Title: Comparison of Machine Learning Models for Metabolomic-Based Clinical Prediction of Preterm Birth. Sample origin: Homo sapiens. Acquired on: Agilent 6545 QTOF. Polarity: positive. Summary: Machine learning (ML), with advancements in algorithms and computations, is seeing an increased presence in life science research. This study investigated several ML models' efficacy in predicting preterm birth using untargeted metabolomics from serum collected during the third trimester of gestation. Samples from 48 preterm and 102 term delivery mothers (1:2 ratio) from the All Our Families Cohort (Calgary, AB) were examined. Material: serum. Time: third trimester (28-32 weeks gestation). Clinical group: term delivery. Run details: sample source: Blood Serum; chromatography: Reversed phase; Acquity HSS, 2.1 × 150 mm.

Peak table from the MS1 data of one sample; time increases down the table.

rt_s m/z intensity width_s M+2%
429 270.206 7.1e2 4 -
429 367.720 5.6e2 8 -
430 142.042 9.3e2 4 -
430 117.069 7.8e2 3 -
430 423.200 6.6e2 5 -
430 408.767 5.4e2 10 -
430 163.075 3.1e3 5 -
430 145.064 1.1e3 4 -
430 292.188 6.0e2 4 -
431 755.474 1.2e3 9 -
431 125.096 1.1e3 3 -
431 455.271 2.1e3 10 -
431 359.137 1.8e3 3 -
431 171.102 1.2e3 4 -
431 382.144 1.0e3 4 -
431 157.070 4.4e3 4 -
431 329.104 2.1e3 3 -
431 227.059 2.0e3 4 -
431 328.096 1.1e3 4 -
431 320.183 7.7e2 3 -
431 603.280 6.5e2 2 -
431 203.094 6.4e2 3 -
431 221.153 5.6e2 4 -
432 294.158 2.9e3 2 -
432 587.309 2.1e3 2 -
432 185.569 1.7e3 4 -
432 239.164 1.4e3 4 -
432 301.198 1.3e3 12 -
432 799.500 6.6e2 9 -
432 292.211 6.0e2 4 -
432 369.123 5.5e2 4 -
432 430.780 5.5e2 10 -
432 158.154 3.1e3 4 -
432 433.259 2.4e3 10 -
432 373.219 1.9e3 6 -
432 277.189 5.4e2 3 -
433 321.166 1.7e3 5 -
433 452.794 6.8e2 9 -
433 444.280 5.8e2 10 -
433 474.806 5.8e2 10 -
433 477.285 1.8e3 9 -
433 311.146 1.2e3 7 -
433 499.297 1.4e3 9 -
434 521.320 1.2e3 20 -
434 455.773 9.8e2 10 -
434 521.812 6.1e2 9 -
434 181.086 3.1e3 3 -
434 223.096 2.7e3 3 -
434 160.544 9.5e2 3 -
434 466.315 9.2e2 3 -
434 488.300 8.4e2 4 -
434 353.193 6.4e2 5 -
434 285.166 9.4e2 7 -
435 263.088 7.6e2 4 -
435 266.145 1.7e3 4 -
435 543.324 8.5e2 9 -
435 478.351 7.7e2 3 -
435 263.124 3.4e3 5 -
435 172.028 1.0e3 5 -
435 150.072 9.4e2 5 -
435 217.119 6.9e2 5 -
435 256.190 5.7e2 3 -
436 131.001 2.5e3 4 -
436 219.159 2.4e3 4 -
436 188.000 2.4e3 4 -
436 291.156 1.8e3 8 -
436 313.096 9.7e2 4 -
436 170.083 9.6e2 4 -
436 109.101 7.8e2 5 -
436 330.263 7.6e2 3 -
436 246.118 7.2e2 3 -
436 339.177 5.5e2 8 -
436 127.112 2.2e3 4 -
436 327.141 1.7e3 6 -
436 347.208 1.6e3 2 -
436 320.101 1.1e3 4 -
436 57.069 9.9e2 4 -
436 175.080 8.8e2 4 -
436 521.262 5.9e2 3 -
436 345.223 1.8e3 8 -
436 255.114 1.4e3 3 -
437 241.141 3.0e3 4 -
437 466.327 6.2e2 3 -
437 565.336 6.1e2 8 -
437 309.166 2.2e3 9 -
437 445.276 1.9e3 6 -
438 209.114 3.1e3 4 -
438 335.182 8.0e2 9 -
439 418.235 6.0e2 8 -
439 389.250 4.0e3 9 -
439 267.156 1.2e3 13 -
439 433.275 2.7e3 10 -
439 90.008 8.2e2 86 -
439 219.174 7.3e2 3 -
440 132.567 6.2e2 6 -
441 123.117 7.3e2 4 -
441 351.177 1.3e3 6 -
441 81.520 1.2e3 89 -
441 185.154 1.1e3 4 -
441 165.128 6.6e2 3 -
441 157.083 5.4e2 11 -
441 255.156 2.4e3 4 -
441 477.301 1.5e3 11 -
441 167.143 1.3e3 4 -
441 337.198 8.7e2 5 -
442 249.109 2.8e3 5 -
442 239.127 2.7e3 4 -
442 163.075 2.4e3 4 -
442 275.124 1.2e3 5 -
442 319.149 1.1e3 3 -
442 156.578 1.0e3 4 -
442 159.554 9.8e2 4 -
442 271.050 2.0e3 4 -
442 247.093 1.1e3 4 -
442 390.252 9.8e2 8 -
442 105.033 9.0e2 3 -
442 191.105 5.4e2 6 -
442 169.053 2.5e3 3 -
442 153.554 9.8e2 3 -
442 340.179 9.1e2 3 -
442 271.091 7.7e2 3 -
443 125.986 4.0e3 7 -
443 226.052 3.6e3 3 -
443 210.080 3.3e3 3 -
443 90.976 1.9e3 3 -
443 288.921 1.9e3 2 -
443 267.078 1.8e3 3 -
443 305.028 1.4e3 2 -
443 215.059 1.4e3 3 -
443 214.917 1.4e3 2 -
443 259.128 1.3e3 4 -
443 323.079 1.1e3 3 -
443 256.085 1.0e3 3 -
443 175.071 8.2e2 2 -
443 177.006 7.8e2 4 -
443 187.065 6.8e2 3 -
443 345.126 5.7e2 3 -
443 273.146 5.6e2 5 -
443 366.998 5.4e2 2 -
443 84.959 2.4e3 4 -
443 243.055 2.2e3 3 29
443 220.934 1.7e3 2 -
443 237.040 1.0e3 2 -
443 299.148 9.3e2 8 -
443 216.923 8.4e2 2 -
443 299.011 7.8e2 2 -
443 147.031 7.7e2 26 -
443 231.096 7.5e2 4 -
443 142.976 7.4e2 8 -
443 221.162 7.2e2 4 -
443 373.014 7.1e2 2 -
443 269.079 7.0e2 4 -
443 152.947 6.6e2 2 -
443 243.941 6.5e2 3 -
443 216.097 1.5e3 4 -
443 101.950 9.1e2 8 -
443 199.180 6.5e2 4 -
443 69.994 6.1e2 49 -
443 565.353 5.8e2 12 -
444 158.154 1.1e3 3 -
444 296.256 8.2e2 4 -
444 205.143 9.4e2 4 -
444 273.107 8.8e2 4 -
444 156.138 7.6e2 3 -
444 287.124 5.7e2 3 -
444 87.044 5.5e2 4 -
445 402.169 1.6e3 2 -
445 387.204 1.3e3 2 -
445 278.173 6.0e2 4 -
445 309.129 4.0e3 5 -
445 307.098 2.0e3 3 -
445 150.072 2.7e3 7 -
445 371.098 2.4e3 4 -
445 170.083 2.1e3 8 -
445 369.188 8.5e2 8 -
445 230.645 6.3e2 4 -
445 367.172 6.0e2 11 -
446 57.069 2.2e3 6 -
446 349.204 1.8e3 3 -
446 109.101 1.5e3 7 -
446 107.966 1.2e3 8 -
446 230.248 9.5e2 5 -
446 605.355 8.7e2 3 -
446 351.188 8.3e2 2 -
446 366.182 8.2e2 4 -
446 301.284 7.7e2 4 -
446 237.110 7.0e2 7 -
446 357.191 6.3e2 4 -
446 297.130 5.8e2 6 -
446 511.234 3.8e3 3 30
446 459.292 3.0e3 4 -
446 365.125 2.5e3 3 17
446 275.117 2.5e3 3 -
446 247.121 2.4e3 3 -
446 461.268 2.2e3 3 -
446 172.028 1.7e3 8 -
446 248.117 1.4e3 4 -
446 388.088 1.2e3 4 -
446 475.257 1.1e3 3 -
446 325.093 1.1e3 4 -
446 183.069 1.0e3 3 -
446 356.195 9.9e2 3 -
446 373.663 7.5e2 4 -
446 352.199 5.8e2 3 -
446 355.194 3.1e3 3 -
446 339.219 2.2e3 3 -
446 481.274 1.8e3 3 -
446 374.167 1.0e3 4 -
446 131.929 9.4e2 8 -
446 245.621 9.3e2 3 -
446 512.203 9.1e2 4 -
446 257.107 9.1e2 5 -
446 482.739 7.1e2 3 -
446 488.225 6.0e2 3 -
446 321.084 5.8e2 4 -
446 456.283 5.7e2 2 -
447 319.083 2.2e3 4 -
447 230.144 1.9e3 4 -
447 240.129 1.5e3 5 -
447 112.991 6.0e2 8 -
447 349.157 9.8e2 5 -
447 364.117 7.6e2 6 -
447 276.157 7.4e2 4 -
447 178.070 6.7e2 5 -
448 293.172 3.6e3 8 -
448 263.123 2.0e3 7 -
448 245.115 1.6e3 4 -
448 151.567 5.4e2 7 -
448 279.156 1.9e3 10 -
448 175.080 1.1e3 8 -
448 369.224 9.1e2 3 -
448 313.097 8.0e2 7 -
448 305.135 6.0e2 5 -
449 290.268 1.2e3 4 -
449 359.203 6.9e2 8 -
449 318.075 1.5e3 8 -
449 289.140 8.0e2 4 -
449 282.113 6.2e2 3 -
450 259.129 1.6e3 4 -
450 315.177 8.5e2 5 -
450 249.146 2.2e3 7 -
450 385.182 7.8e2 8 -
450 236.135 6.4e2 3 -
450 307.151 1.6e3 10 -
450 261.145 9.4e2 8 -
450 223.169 7.8e2 5 -
451 277.141 3.0e3 5 -
451 147.572 6.0e2 6 -
451 311.145 1.7e3 5 -
451 243.158 1.4e3 3 -
451 261.169 7.8e2 3 -
451 151.148 6.7e2 5 -
452 295.187 3.5e3 4 -
452 217.120 2.3e3 3 -
452 211.131 1.9e3 4 -
452 462.781 1.2e3 10 -
452 403.229 7.9e2 7 -
453 528.318 1.6e3 10 -
453 337.161 8.0e2 6 -
453 769.490 7.5e2 10 -
453 205.120 5.8e2 8 -
453 525.840 5.9e2 9 -
454 418.253 2.5e3 10 -
454 506.305 2.2e3 9 -
454 572.344 1.0e3 8 -
454 594.358 7.4e2 7 -
454 440.266 2.6e3 10 -
454 295.151 2.4e3 6 -
454 462.279 2.4e3 9 -
454 184.169 1.1e3 5 -
454 725.464 1.1e3 11 -
454 528.820 7.9e2 10 -
454 459.801 6.2e2 9 -
454 451.288 5.8e2 10 -
454 503.827 5.7e2 9 -
454 407.203 2.4e3 4 -
454 484.292 2.3e3 9 -
454 550.331 1.2e3 9 -
454 396.742 8.4e2 9 -
454 481.814 7.0e2 10 -
454 272.258 5.4e2 4 -
455 637.411 1.0e3 10 -
455 68.993 2.5e3 56 -
455 396.240 2.1e3 10 -
455 259.094 1.9e3 4 -
455 374.227 1.1e3 10 -
455 594.859 5.6e2 9 -
456 681.438 1.1e3 10 -
456 219.135 8.0e2 13 -
456 437.788 5.6e2 9 -
457 302.214 1.9e3 3 -
457 239.162 7.3e2 4 -
457 239.125 1.4e3 6 -
458 593.385 8.5e2 11 -
459 133.557 8.1e2 4 -
459 491.282 6.1e2 13 -
459 447.256 5.9e2 18 -
460 225.128 9.8e2 6 -
460 549.356 7.3e2 10 -
460 500.378 6.1e2 7 -
460 122.096 9.1e2 10 -
461 178.069 8.0e2 3 -
461 469.269 5.4e2 13 -
461 548.339 1.6e3 6 -
461 90.008 8.8e2 29 -
462 315.215 2.6e3 6 -
462 181.122 8.4e2 3 -
462 206.118 3.4e3 4 -
462 203.104 1.6e3 3 -
463 343.294 8.8e2 3 -
463 541.273 6.6e2 3 -
463 288.645 6.6e2 3 -
463 274.201 5.8e2 4 -
463 285.258 3.5e3 3 -
463 231.063 2.7e3 3 -
463 163.039 1.0e3 4 -
464 268.188 1.7e3 9 -
464 519.293 9.1e2 3 -
465 271.190 1.9e3 3 -
465 289.200 1.6e3 3 -
465 184.591 8.5e2 2 -
465 162.127 1.1e3 4 -
465 213.128 9.5e2 4 -
465 333.166 7.4e2 10 -
466 180.102 5.4e2 4 -
466 223.167 6.6e2 5 -
467 301.074 5.7e2 3 -
468 263.125 9.3e2 5 -
468 281.172 2.6e3 10 -
469 172.169 1.3e3 4 -
469 101.949 8.4e2 53 -
470 349.197 3.2e3 4 -
470 405.187 8.1e2 4 -
470 142.976 8.0e2 51 -
470 208.065 5.9e2 3 -
471 209.115 5.9e2 10 -
471 180.136 1.9e3 4 -
471 391.208 1.3e3 4 -
471 351.215 9.6e2 4 -
472 253.177 4.2e3 3 -
472 230.248 3.1e3 5 -
472 483.255 1.2e3 4 -
472 251.125 1.6e3 5 -
472 579.853 7.2e2 10 -
472 138.057 6.5e2 4 -
472 667.418 5.7e2 11 -
472 155.107 5.7e2 4 -
473 109.101 1.1e3 5 -
473 411.198 7.2e2 4 -
473 431.260 1.6e3 6 -
473 337.161 1.0e3 4 -
474 491.314 3.5e3 10 -
474 535.338 2.6e3 10 -
474 579.364 1.7e3 11 -
474 623.390 1.0e3 11 -
474 223.063 6.3e2 4 -
474 532.848 5.6e2 10 -
474 601.365 9.7e2 8 -
474 279.192 9.5e2 10 -
474 403.265 4.4e3 10 -
474 535.828 9.3e2 10 -
475 447.290 4.3e3 10 -
475 503.318 1.7e3 7 -
475 557.339 1.5e3 9 -
475 510.835 5.9e2 9 -
475 322.201 5.3e2 2 -
475 442.336 6.9e2 10 -
475 295.151 1.6e3 4 -
475 583.253 1.6e3 4 -
476 513.815 9.9e2 9 -
477 239.162 1.9e3 4 -
477 513.313 1.8e3 10 -
477 633.253 9.2e2 4 -
477 84.959 1.6e3 132 -
477 315.213 1.6e3 5 -
477 158.519 8.8e2 4 -
477 162.038 7.4e2 4 -
477 129.001 7.3e2 4 -
477 339.177 7.0e2 6 -
477 178.014 3.7e3 4 -
477 258.534 2.7e3 2 -
477 219.047 1.7e3 5 -
477 150.016 1.6e3 4 -
477 347.040 8.1e2 2 -
477 175.024 8.0e2 4 -
477 266.520 6.1e2 3 -
478 238.021 2.4e3 3 -
478 302.999 1.5e3 3 -
478 359.239 1.3e3 11 -
478 179.014 1.2e3 4 -
478 180.963 8.4e2 4 -
478 459.069 6.5e2 4 -
478 157.501 5.4e2 4 -
478 180.012 5.3e2 4 -
478 469.287 2.0e3 11 -
478 491.802 1.0e3 11 -
478 150.513 6.0e2 4 -
478 236.073 6.8e2 5 -
479 447.776 8.6e2 10 -
479 292.188 7.5e2 3 -
